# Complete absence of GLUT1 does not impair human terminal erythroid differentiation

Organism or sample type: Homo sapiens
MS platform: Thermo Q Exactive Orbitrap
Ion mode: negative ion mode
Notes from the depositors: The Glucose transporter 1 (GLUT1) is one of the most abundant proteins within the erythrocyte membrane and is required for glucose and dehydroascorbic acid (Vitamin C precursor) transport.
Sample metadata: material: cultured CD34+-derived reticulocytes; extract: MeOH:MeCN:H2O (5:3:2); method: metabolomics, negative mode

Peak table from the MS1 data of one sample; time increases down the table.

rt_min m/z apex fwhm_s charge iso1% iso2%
1.79 367.032 4.2e4 5 1 19 10
1.79 201.112 2.2e4 3 - - -
1.79 329.047 1.1e4 5 - - -
1.79 389.067 6.3e3 4 - - -
1.79 375.040 6.0e3 6 - - -
1.79 118.028 5.8e3 17 - - -
1.79 459.013 4.5e3 3 - - -
1.79 397.034 4.3e3 4 - - -
1.79 168.029 4.2e3 4 - - -
1.79 163.075 3.7e3 3 - - -
1.80 318.979 4.3e4 2 - - -
1.80 249.153 1.6e4 2 - - -
1.80 435.019 7.5e3 6 - - -
1.80 431.228 7.4e3 3 - - -
1.80 321.026 7.0e3 5 - - -
1.80 111.018 6.6e3 12 - - -
1.80 450.993 6.6e3 4 - - -
1.80 269.130 5.6e3 5 - - -
1.80 281.139 4.8e3 6 - - -
1.80 425.131 4.2e3 3 - - -
1.80 99.044 3.5e3 11 - - -
1.80 259.073 3.2e3 4 - - -
1.81 94.979 4.1e4 46 - - -
1.81 161.099 3.0e4 5 - - -
1.81 180.972 2.9e4 8 - - -
1.81 447.134 2.8e4 2 - - -
1.81 261.059 2.3e4 5 - - -
1.81 146.023 2.2e4 6 - - -
1.81 377.021 2.0e4 5 1 26 -
1.81 142.974 1.7e4 8 - - -
1.81 743.139 1.7e4 13 1 59 54
1.81 321.080 1.6e4 6 - - -
1.81 141.016 1.6e4 6 - - -
1.81 297.036 1.6e4 5 - - -
1.81 194.988 1.5e4 6 - - -
1.81 375.052 1.3e4 5 - - -
1.81 162.967 1.3e4 5 - - -
1.81 103.039 1.1e4 12 - - -
1.81 359.011 9.3e3 5 - - -
1.81 381.047 9.2e3 5 - - -
1.81 152.967 9.1e3 5 - - -
1.81 503.108 8.4e3 6 - - -
1.81 163.078 8.3e3 5 - - -
1.81 170.943 8.2e3 6 - - -
1.81 95.023 8.1e3 14 - - -
1.81 164.034 8.0e3 2 - - -
1.81 206.897 7.3e3 10 - - -
1.81 154.946 6.8e3 8 - - -
1.81 109.039 6.7e3 16 - - -
1.81 359.065 6.6e3 7 - - -
1.81 323.039 6.5e3 5 - - -
1.81 324.055 6.3e3 5 - - -
1.81 595.100 6.3e3 11 - - -
1.81 156.920 5.2e3 7 - - -
1.81 82.039 4.6e3 8 - - -
1.81 114.018 4.5e3 12 - - -
1.81 139.075 4.2e3 8 - - -
1.81 190.014 4.2e3 3 - - -
1.81 159.029 4.0e3 12 - - -
1.81 73.028 3.8e3 9 - - -
1.81 145.948 3.3e3 5 - - -
1.81 150.055 3.2e3 10 - - -
1.82 128.958 5.3e4 9 - - -
1.82 339.003 5.2e4 4 1 21 14
1.82 157.011 3.8e4 9 - - -
1.82 87.007 3.1e4 12 - - -
1.82 135.044 3.1e4 2 - - -
1.82 119.945 3.0e4 10 - - -
1.82 267.072 2.9e4 5 - - -
1.82 129.054 2.8e4 12 - - -
1.82 261.025 2.8e4 4 - - -
1.82 92.926 2.6e4 6 - - -
1.82 594.123 2.5e4 15 - - -
1.82 104.952 2.4e4 9 - - -
1.82 94.923 2.4e4 5 - - -
1.82 143.070 2.3e4 16 - - -
1.82 75.007 2.2e4 12 - - -
1.82 76.969 2.2e4 5 - - -
1.82 172.957 2.1e4 12 - - -
1.82 101.023 2.0e4 15 - - -
1.82 162.018 1.8e4 14 - - -
1.82 297.065 1.8e4 6 - - -
1.82 261.116 1.8e4 3 - - -
1.82 461.116 1.7e4 14 1 41 24
1.82 174.886 1.6e4 12 - - -
1.82 116.971 1.6e4 5 - - -
1.82 131.070 1.6e4 15 - - -
1.82 329.109 1.5e4 5 - - -
1.82 146.982 1.4e4 7 - - -
1.82 195.044 1.4e4 6 - - -
1.82 183.044 1.3e4 16 - - -
1.82 302.073 1.2e4 5 - - -
1.82 121.943 1.2e4 10 - - -
1.82 174.001 1.1e4 9 - - -
1.82 222.066 1.0e4 5 - - -
1.82 185.081 9.9e3 10 - - -
1.82 171.138 9.8e3 9 - - -
1.82 507.121 9.7e3 13 1 46 -
1.82 199.169 9.5e3 18 - - -
1.82 117.054 9.5e3 13 - - -
